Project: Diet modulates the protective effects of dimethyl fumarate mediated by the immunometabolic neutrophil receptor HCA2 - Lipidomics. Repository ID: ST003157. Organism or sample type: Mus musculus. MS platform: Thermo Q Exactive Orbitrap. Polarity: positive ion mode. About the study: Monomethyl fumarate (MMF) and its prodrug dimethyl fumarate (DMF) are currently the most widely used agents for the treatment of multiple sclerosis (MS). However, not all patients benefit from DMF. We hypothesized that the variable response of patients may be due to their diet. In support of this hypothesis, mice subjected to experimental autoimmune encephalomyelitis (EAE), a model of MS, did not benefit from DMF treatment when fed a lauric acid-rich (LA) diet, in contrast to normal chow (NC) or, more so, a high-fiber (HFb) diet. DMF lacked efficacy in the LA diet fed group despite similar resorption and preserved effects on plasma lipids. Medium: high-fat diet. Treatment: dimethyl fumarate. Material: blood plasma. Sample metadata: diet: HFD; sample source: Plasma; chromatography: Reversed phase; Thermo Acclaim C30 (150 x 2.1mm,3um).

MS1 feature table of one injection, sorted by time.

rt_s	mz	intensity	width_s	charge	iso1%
626	1684.1435	1.1e6	22	-	-
626	1237.3752	8.2e5	18	-	-
626	1211.8698	7.3e5	21	-	-
630	1616.1598	8.3e6	15	1	99
630	1528.1637	3.5e6	24	1	71
630	1566.1398	3.0e6	11	1	114
630	1526.1474	2.5e6	18	1	84
630	1454.8723	1.9e6	15	-	-
630	1550.1499	1.4e6	18	1	70
630	1604.6598	8.5e5	21	-	-
630	1541.6342	8.3e5	15	-	-
633	843.5831	6.6e6	15	1	61
633	1586.1329	4.9e6	18	1	92
633	1504.1684	4.6e6	18	1	107
633	1428.8547	3.0e6	14	-	-
633	1554.1768	2.7e6	24	1	90
633	1149.3494	2.1e6	14	-	-
633	864.6354	1.2e6	22	-	-
633	1562.1362	1.0e6	18	1	117
637	641.5142	5.6e6	14	1	61
637	1423.0725	4.3e6	14	1	81
637	1583.1799	4.2e6	13	-	-
637	1530.1595	4.0e6	18	-	-
637	1533.1623	3.7e6	14	-	-
637	1959.9437	3.0e6	14	-	-
637	1547.6255	2.9e6	14	-	-
637	1529.6366	2.9e6	14	-	-
637	768.5516	2.2e6	13	-	-
637	1579.6520	1.6e6	18	-	-
637	1965.4305	1.3e6	14	-	-
640	760.4930	7.3e6	16	-	-
640	1610.1293	4.6e6	14	1	105
640	1956.4277	4.2e6	11	-	-
640	1576.6403	3.9e6	11	-	-
640	798.5432	3.5e6	14	1	45
640	760.4727	3.5e6	14	-	-
640	851.5587	3.5e6	14	-	-
640	2327.7320	3.0e6	14	-	-
640	1934.9346	2.6e6	11	-	-
640	848.6175	2.6e6	36	-	-
